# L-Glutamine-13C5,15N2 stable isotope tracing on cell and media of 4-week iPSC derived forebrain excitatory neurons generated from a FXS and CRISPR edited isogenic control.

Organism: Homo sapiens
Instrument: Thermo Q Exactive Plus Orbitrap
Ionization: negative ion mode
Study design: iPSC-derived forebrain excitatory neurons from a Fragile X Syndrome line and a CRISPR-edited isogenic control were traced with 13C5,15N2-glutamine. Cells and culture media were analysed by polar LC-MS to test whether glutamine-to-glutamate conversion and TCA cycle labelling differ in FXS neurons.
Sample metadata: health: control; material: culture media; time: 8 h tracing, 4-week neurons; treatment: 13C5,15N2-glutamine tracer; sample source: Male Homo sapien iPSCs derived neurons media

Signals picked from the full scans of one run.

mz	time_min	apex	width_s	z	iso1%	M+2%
134.071	13.18	1.0e6	17	-	-	-
183.067	13.18	1.0e6	17	-	-	-
185.083	13.18	1.0e6	17	-	-	-
94.029	13.18	1.0e6	17	-	-	-
135.019	13.18	9.9e5	14	-	-	-
203.093	13.18	9.8e5	17	-	-	-
161.082	13.18	9.8e5	16	-	-	-
200.094	13.18	9.8e5	7	-	-	-
135.067	13.18	9.8e5	9	-	-	-
225.089	13.18	9.6e5	6	-	-	-
159.030	13.18	9.5e5	7	-	-	-
96.055	13.18	9.5e5	9	-	-	-
199.062	13.18	9.5e5	17	-	-	-
104.024	13.18	9.4e5	6	-	-	-
204.089	13.18	9.3e5	16	-	-	-
212.094	13.18	9.3e5	7	-	-	-
110.024	13.18	9.1e5	17	-	-	-
203.057	13.18	9.0e5	17	-	-	-
155.035	13.18	9.0e5	7	-	-	-
177.041	13.18	8.9e5	13	-	-	-
151.061	13.18	8.9e5	9	-	-	-
156.056	13.18	8.8e5	17	-	-	-
211.073	13.18	8.7e5	13	-	-	-
213.089	13.18	8.7e5	17	-	-	-
174.078	13.18	8.6e5	16	-	-	-
89.013	13.18	8.6e5	17	-	-	-
185.046	13.18	8.4e5	7	-	-	-
76.003	13.18	8.3e5	7	-	-	-
115.014	13.18	8.3e5	6	-	-	-
98.035	13.18	8.3e5	9	-	-	-
170.046	13.18	8.2e5	7	-	-	-
142.040	13.18	8.2e5	7	-	-	-
162.078	13.18	8.2e5	7	-	-	-
143.035	13.18	8.1e5	7	-	-	-
232.084	13.18	8.1e5	6	-	-	-
165.077	13.18	7.9e5	13	-	-	-
127.050	13.18	7.9e5	9	-	-	-
191.093	13.18	7.8e5	13	-	-	-
164.082	13.18	7.8e5	17	-	-	-
172.051	13.18	7.7e5	7	-	-	-
169.051	13.18	7.7e5	7	-	-	-
154.061	13.18	7.6e5	37	-	-	-
176.057	13.18	7.5e5	7	-	-	-
149.035	13.18	7.4e5	16	-	-	-
190.061	13.18	7.4e5	7	-	-	-
217.073	13.18	7.2e5	17	-	-	-
162.030	13.18	7.1e5	17	-	-	-
79.029	13.18	7.1e5	7	-	-	-
119.060	13.18	7.0e5	17	-	-	-
243.100	13.18	6.8e5	6	-	-	-
153.030	13.18	6.7e5	7	-	-	-
189.041	13.18	6.7e5	13	-	-	-
158.071	13.18	6.5e5	14	-	-	-
219.088	13.18	6.4e5	17	-	-	-
207.088	13.18	6.4e5	7	-	-	-
146.046	13.18	6.4e5	7	-	-	-
126.030	13.18	6.4e5	9	-	-	-
144.019	13.18	6.3e5	7	-	-	-
213.078	13.18	6.3e5	7	-	-	-
180.077	13.18	6.3e5	13	-	-	-
240.089	13.18	6.2e5	5	-	-	-
176.082	13.18	6.2e5	9	-	-	-
123.030	13.18	6.1e5	7	-	-	-
182.046	13.18	5.9e5	7	-	-	-
84.019	13.18	5.8e5	6	-	-	-
212.057	13.18	5.7e5	7	-	-	-
215.093	13.18	5.6e5	13	-	-	-
141.030	13.18	5.6e5	9	-	-	-
100.003	13.18	5.6e5	7	-	-	-
220.084	13.18	5.6e5	6	-	-	-
174.041	13.18	5.4e5	7	-	-	-
165.041	13.18	5.4e5	13	-	-	-
117.045	13.18	5.3e5	17	-	-	-
168.041	13.18	5.3e5	13	-	-	-
192.077	13.18	5.1e5	13	-	-	-
94.040	13.18	5.1e5	9	-	-	-
182.056	13.18	5.1e5	7	-	-	-
155.045	13.18	5.0e5	9	-	-	-
119.035	13.18	5.0e5	7	-	-	-
167.057	13.18	4.9e5	6	-	-	-
206.068	13.18	4.9e5	7	-	-	-
246.100	13.18	4.8e5	6	1	4	-
215.057	13.18	4.8e5	7	-	-	-
141.020	13.18	4.6e5	6	-	-	-
126.019	13.18	4.6e5	7	-	-	-
218.104	13.18	4.5e5	13	-	-	-
194.056	13.18	4.5e5	17	-	-	-
127.014	13.18	4.5e5	7	-	-	-
186.067	13.18	4.5e5	7	-	-	-
180.041	13.18	4.5e5	13	-	-	-
164.057	13.18	4.4e5	6	-	-	-
187.073	13.18	4.3e5	7	-	-	-
188.093	13.18	4.3e5	34	-	-	-
181.072	13.18	4.3e5	7	-	-	-
201.089	13.18	4.2e5	13	-	-	-
227.068	13.18	4.2e5	6	-	-	-
139.014	13.18	4.1e5	7	-	-	-
115.050	13.18	4.1e5	32	-	-	-
186.041	13.18	4.1e5	7	-	-	-
174.030	13.18	4.0e5	13	-	-	-
197.057	13.18	4.0e5	7	-	-	-
223.074	13.18	4.0e5	9	1	4	-
258.100	13.18	3.9e5	6	-	-	-
149.082	13.18	3.8e5	17	-	-	-
188.046	13.18	3.8e5	7	-	-	-
72.992	13.18	3.7e5	6	-	-	-
156.031	13.18	3.7e5	6	-	-	-
141.066	13.18	3.7e5	17	-	-	-
209.068	13.18	3.7e5	7	-	-	-
195.067	13.18	3.7e5	13	-	-	-
197.083	13.18	3.6e5	7	-	-	-
231.100	13.18	3.6e5	5	-	-	-
201.041	13.18	3.6e5	7	-	-	-
116.034	13.18	3.6e5	43	-	-	-
167.045	13.18	3.6e5	14	-	-	-
217.084	13.18	3.5e5	17	-	-	-
234.099	13.18	3.5e5	7	-	-	-
192.088	13.18	3.4e5	6	-	-	-
192.041	13.18	3.4e5	7	-	-	-
168.077	13.18	3.4e5	17	-	-	-
242.068	13.18	3.2e5	4	-	-	-
154.025	13.18	3.2e5	4	-	-	-
273.111	13.18	3.2e5	6	-	-	-
266.116	13.18	3.1e5	5	-	-	-
156.041	13.18	3.0e5	7	-	-	-
208.062	13.18	3.0e5	7	-	-	-
207.052	13.18	3.0e5	17	-	-	-
221.104	13.18	2.9e5	40	-	-	-
139.061	13.18	2.9e5	13	-	-	-
204.052	13.18	2.9e5	17	-	-	-
245.079	13.18	2.9e5	5	-	-	-
129.045	13.18	2.8e5	16	-	-	-
262.095	13.18	2.8e5	6	-	-	-
219.052	13.18	2.8e5	16	-	-	-
233.068	13.18	2.7e5	6	-	-	-
208.072	13.18	2.7e5	7	-	-	-
197.046	13.18	2.7e5	4	-	-	-
244.120	13.18	2.7e5	5	-	-	-
233.104	13.18	2.7e5	5	-	-	-
214.109	13.18	2.7e5	16	-	-	-
152.082	13.18	2.6e5	14	-	-	-
226.110	13.18	2.6e5	7	-	-	-
227.094	13.18	2.6e5	5	-	-	-
85.039	13.18	2.6e5	7	-	-	-
179.093	13.18	2.6e5	7	-	-	-
77.013	13.18	2.5e5	6	-	-	-
196.072	13.18	2.5e5	6	-	-	-
235.084	13.18	2.4e5	6	-	-	-
270.100	13.18	2.4e5	6	-	-	-
248.079	13.18	2.4e5	6	-	-	-
192.052	13.18	2.4e5	7	-	-	-
252.089	13.18	2.3e5	5	-	-	-
265.085	13.18	2.3e5	6	1	11	-
279.100	13.18	2.2e5	7	1	11	-
270.111	13.18	2.2e5	7	-	-	-
153.041	13.18	2.2e5	6	-	-	-
236.079	13.18	2.2e5	7	-	-	-
234.063	13.18	2.2e5	4	-	-	-
298.106	13.18	2.1e5	6	-	-	-
165.030	13.18	2.1e5	7	-	-	-
256.095	13.18	2.1e5	7	-	-	-
203.068	13.18	2.1e5	6	-	-	-
176.093	13.18	2.0e5	13	-	-	-
126.066	13.18	2.0e5	7	-	-	-
142.061	13.18	1.9e5	6	-	-	-
101.034	13.18	1.9e5	7	-	-	-
247.084	13.18	1.8e5	7	-	-	-
261.111	13.18	1.8e5	4	-	-	-
254.080	13.18	1.8e5	4	-	-	-
260.079	13.18	1.8e5	9	-	-	-
256.121	13.18	1.7e5	6	-	-	-
250.085	13.18	1.7e5	7	-	-	-
225.053	13.18	1.7e5	4	-	-	-
246.063	13.18	1.7e5	6	-	-	-
324.122	13.18	1.6e5	6	-	-	-
151.014	13.18	1.6e5	6	-	-	-
238.110	13.18	1.5e5	6	-	-	-
286.095	13.18	1.5e5	4	-	-	-
275.090	13.18	1.5e5	6	-	-	-
217.109	13.18	1.5e5	6	-	-	-
243.064	13.18	1.4e5	6	-	-	-
227.057	13.18	1.4e5	4	-	-	-
289.106	13.18	1.4e5	6	-	-	-
222.063	13.18	1.4e5	4	-	-	-
228.089	13.20	1.2e6	9	1	12	2
255.100	13.20	8.8e5	6	-	-	-
218.068	13.20	7.4e5	7	-	-	-
229.084	13.20	7.3e5	5	1	3	-
199.073	13.20	7.2e5	17	-	-	-
230.105	13.20	7.0e5	7	-	-	-
230.068	13.20	6.4e5	7	-	-	-
242.105	13.20	6.1e5	5	-	-	-
237.089	13.20	6.1e5	6	-	-	-
115.029	13.20	6.0e5	14	-	-	-
267.100	13.20	5.2e5	6	-	-	-
253.084	13.20	5.2e5	6	-	-	-
224.094	13.20	4.8e5	6	-	-	-
269.116	13.20	4.6e5	6	-	-	-
215.068	13.20	4.4e5	17	-	-	-
231.089	13.20	4.2e5	6	-	-	-
